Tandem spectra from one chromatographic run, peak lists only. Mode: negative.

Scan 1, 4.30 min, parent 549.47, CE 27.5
463.39 100
464.34 28
487.36 71
488.37 21
531.41 50
532.31 18

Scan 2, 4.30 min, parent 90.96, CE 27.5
59.03 5
70.97 7
88.94 3
91.04 100

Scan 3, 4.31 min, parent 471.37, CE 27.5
321.30 8
339.09 8
352.36 15
353.40 7
356.37 28
357.35 7
396.27 100
397.32 18
409.38 35
410.41 12
414.30 11
427.35 50
428.42 15
453.34 49
454.44 7

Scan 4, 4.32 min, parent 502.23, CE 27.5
382.72 4
404.23 100
405.24 29
422.35 25
423.34 5
458.20 19
459.18 6
483.05 13
484.18 92
485.25 33

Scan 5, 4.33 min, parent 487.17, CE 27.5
345.31 28
359.04 11
360.38 12
361.35 100
362.38 13
364.33 8
383.25 39
384.18 7
414.29 14
415.36 10
424.21 12
440.31 7
442.07 30
443.35 23
455.33 8
468.13 29
469.38 40
470.30 14

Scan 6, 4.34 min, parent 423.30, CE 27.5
153.96 66
167.12 33
278.45 10
303.13 14
307.35 14
315.16 14
334.22 12
344.26 8
355.26 10
361.93 18
378.13 41
379.11 54
380.31 25
404.24 23
405.27 100
406.26 17
407.11 14
423.15 10

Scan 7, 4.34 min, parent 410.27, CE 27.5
127.93 40
146.03 5
154.03 8
281.15 100
282.21 21
366.19 16
391.39 5
392.27 7

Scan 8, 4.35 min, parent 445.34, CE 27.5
127.81 9
225.16 10
250.17 9
301.42 7
314.28 13
315.24 17
325.29 60
360.10 8
363.26 71
364.17 17
376.17 9
382.15 23
400.18 100
401.24 41
402.37 19
426.24 74
427.21 87
428.29 44

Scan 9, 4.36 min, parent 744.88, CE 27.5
699.79 4
703.48 6
735.12 100

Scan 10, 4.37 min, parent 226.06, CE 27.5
182.13 6
184.02 100

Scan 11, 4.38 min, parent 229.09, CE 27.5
111.04 100
154.99 7
188.91 9

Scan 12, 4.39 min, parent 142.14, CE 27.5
70.91 1
96.82 3
99.01 1
100.91 2
101.85 1
112.96 1
113.99 1
122.99 1
126.98 2
128.04 1
133.10 1
142.16 100

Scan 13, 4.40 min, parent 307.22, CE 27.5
233.09 6
257.19 6
259.10 100
260.33 22
261.18 96
262.15 18
263.05 6
279.03 8
289.22 8

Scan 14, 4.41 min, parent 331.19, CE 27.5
161.94 46
189.06 5
243.19 27
244.21 6
253.18 5
269.18 77
270.20 14
287.21 100
288.19 19
295.19 4
313.27 35
314.26 8

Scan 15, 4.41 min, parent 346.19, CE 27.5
266.05 100
267.01 17

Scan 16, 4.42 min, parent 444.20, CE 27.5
127.99 48
146.06 68
147.00 5
253.34 4
271.24 26
314.17 12
315.21 56
316.19 11
382.15 7
400.25 45
401.26 13
425.16 6
426.20 100
427.30 35

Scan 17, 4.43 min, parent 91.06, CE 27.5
58.92 5
70.87 7
89.01 2
90.88 100

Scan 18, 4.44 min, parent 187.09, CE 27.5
58.99 100
125.01 8
143.10 8
169.02 8
187.01 8

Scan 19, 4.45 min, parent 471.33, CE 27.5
154.03 86
296.17 20
317.36 17
333.80 16
341.47 32
365.18 18
395.27 19
396.36 31
408.03 20
426.39 46
427.24 30
428.01 17
429.04 23
438.32 36
452.34 57
453.29 100
454.17 41
455.19 18

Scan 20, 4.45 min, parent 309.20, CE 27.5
247.22 100
248.22 15
291.18 59
292.16 7

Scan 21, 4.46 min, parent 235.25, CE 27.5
78.91 100
177.16 8
178.00 6
186.67 5
190.89 21
194.92 4
206.05 5
207.09 13
217.03 9
220.27 42
225.49 4

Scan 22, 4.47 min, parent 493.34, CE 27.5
363.54 11
373.56 15
374.24 7
447.30 7
448.08 6
449.22 12
450.32 6
474.25 15
475.27 100
476.24 40

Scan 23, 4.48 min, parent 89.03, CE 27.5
88.06 5
89.00 100

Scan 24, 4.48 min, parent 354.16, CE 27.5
161.94 100
311.13 4
335.32 7

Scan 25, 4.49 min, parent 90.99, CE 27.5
58.99 4
70.96 8
74.90 1
88.97 4
90.85 100

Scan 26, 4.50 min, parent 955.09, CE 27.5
922.92 5
928.25 5
928.91 18
931.55 12
933.99 15
937.56 100
940.17 5

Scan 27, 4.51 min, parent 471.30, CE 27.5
154.02 6
180.07 4
341.30 5
409.38 5
426.02 6
426.84 10
427.68 6
452.17 9
453.27 100
454.30 24

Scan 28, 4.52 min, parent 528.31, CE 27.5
291.21 21
414.21 21
430.21 20
449.98 17
453.28 38
454.28 19
465.11 49
466.21 25
467.11 21
479.87 20
483.00 18
483.94 61
485.38 59
486.92 17
497.17 42
509.31 68
510.34 100
511.19 46

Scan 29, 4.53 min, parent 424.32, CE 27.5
127.93 19
154.07 4
295.14 85
296.24 14
379.10 14
380.28 23
381.26 5
406.18 100
407.10 22

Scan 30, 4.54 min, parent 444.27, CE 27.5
128.00 30
146.04 51
181.07 7
224.92 14
271.23 22
272.28 5
314.18 38
315.21 24
316.22 6
382.34 10
400.30 84
401.40 22
425.07 4
426.19 100
427.17 23

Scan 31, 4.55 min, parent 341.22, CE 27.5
223.10 100
241.15 4
297.17 19
298.22 16

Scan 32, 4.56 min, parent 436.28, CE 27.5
124.05 57
151.02 51
180.97 21
231.99 26
232.96 43
248.08 33
271.97 80
272.93 35
298.07 47
330.79 43
340.14 100
391.03 58
392.32 55
393.16 66
403.06 30
417.06 38
418.19 44
419.18 47

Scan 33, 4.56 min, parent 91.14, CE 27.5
58.90 6
70.97 7
88.92 4
90.92 100

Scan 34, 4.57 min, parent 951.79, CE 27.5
929.93 100
936.49 4

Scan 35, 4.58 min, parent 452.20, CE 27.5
153.98 100
297.22 37

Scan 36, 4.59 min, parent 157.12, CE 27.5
112.97 1
139.14 1
157.06 100

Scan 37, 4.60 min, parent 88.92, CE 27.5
88.10 7
88.91 100

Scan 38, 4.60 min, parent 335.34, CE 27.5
100.96 5
187.15 17
205.19 6
257.28 11
272.19 7
273.11 20
274.38 9
275.16 28
276.13 5
290.22 5
291.17 7
294.99 100
299.08 5
316.20 9
317.25 32
318.12 8

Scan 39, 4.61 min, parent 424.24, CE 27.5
154.01 100

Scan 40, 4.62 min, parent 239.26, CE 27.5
128.94 74
155.03 4
195.12 10
221.10 100
222.12 11

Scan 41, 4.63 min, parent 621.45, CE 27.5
535.46 100
536.40 20
559.38 70
560.49 22
577.35 4
603.40 52
604.41 15

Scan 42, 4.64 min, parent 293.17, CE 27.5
221.08 38
236.06 100

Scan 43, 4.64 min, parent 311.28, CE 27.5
249.22 100
250.29 18
293.16 49
294.25 10

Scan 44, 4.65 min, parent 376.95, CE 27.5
314.92 100
358.96 10

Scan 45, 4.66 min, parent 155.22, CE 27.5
71.07 1
108.89 1
110.04 1
111.03 4
111.92 2
112.95 2
115.00 2
118.01 1
123.04 2
124.87 2
127.10 10
127.98 1
136.15 3
137.07 7
140.03 1
140.85 1
146.17 5
155.07 100

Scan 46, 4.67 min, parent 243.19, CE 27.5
125.00 100
168.95 22

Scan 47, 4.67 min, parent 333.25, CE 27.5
203.03 5
205.17 10
217.17 4
283.12 5
285.17 59
286.30 10
287.21 100
288.23 21
315.14 7

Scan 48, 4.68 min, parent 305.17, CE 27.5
249.05 4
261.05 5
263.27 4
277.08 100
278.15 18

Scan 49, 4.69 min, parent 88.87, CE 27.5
88.03 6
88.99 100

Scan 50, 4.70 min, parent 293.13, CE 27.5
193.12 27
221.13 35
236.06 100
249.26 25

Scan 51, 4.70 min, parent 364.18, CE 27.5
246.10 100
247.12 7
290.14 12
320.20 94
321.19 5

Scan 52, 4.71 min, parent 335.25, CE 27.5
273.21 100
274.29 19
291.22 23
292.25 6
294.99 8
299.11 5
317.15 69
318.20 14

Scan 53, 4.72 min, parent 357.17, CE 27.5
297.19 4
313.33 19
314.24 100
339.18 16

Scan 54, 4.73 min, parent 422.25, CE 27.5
123.99 41
150.89 6
203.10 18
232.03 26
256.16 45
257.10 8
316.05 100
317.20 14
406.20 5

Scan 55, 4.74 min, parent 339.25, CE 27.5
141.79 6
154.04 26
221.13 100
222.15 25
223.16 4
237.12 15
253.10 5
258.21 8
265.16 56
266.14 6
283.07 4
294.12 5
295.24 19
296.23 87
297.17 15
320.24 8
321.05 13
322.20 6

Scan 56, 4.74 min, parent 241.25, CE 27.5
141.07 47
142.00 5
196.11 8
197.20 12
198.09 5
205.12 4
222.05 11
223.10 100
224.10 21
225.14 10
226.03 5
241.20 18

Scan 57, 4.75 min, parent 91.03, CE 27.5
58.95 6
70.90 7
88.96 3
90.95 100

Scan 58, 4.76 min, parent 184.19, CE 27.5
57.01 15
69.12 7
88.91 26
91.84 8
97.01 11
100.94 13
109.03 7
123.03 7
125.03 8
139.01 100
140.01 20
141.00 44
153.05 27
163.99 9
165.03 28
166.03 7
167.04 15
168.07 8

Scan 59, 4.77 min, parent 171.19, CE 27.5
85.07 3
97.03 1
99.12 1
101.07 2
109.05 4
113.10 1
125.05 2
126.07 3
127.06 19
140.29 2
144.00 1
153.12 13
153.98 2
171.02 100

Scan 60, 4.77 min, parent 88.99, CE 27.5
88.88 100

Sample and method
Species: Rattus norvegicus
MS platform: Thermo Q Exactive Orbitrap
Study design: Study of cerebral metabolite pools in rat brain after acute cocaine injection and after withdrawal following repeated cocaine, compared with controls.
Material: brain tissue
Method: negative mode, reversed phase C18-PFP
Run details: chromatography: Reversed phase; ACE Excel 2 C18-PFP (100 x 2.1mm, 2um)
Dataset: Cocaine administration and withdrawal
Repository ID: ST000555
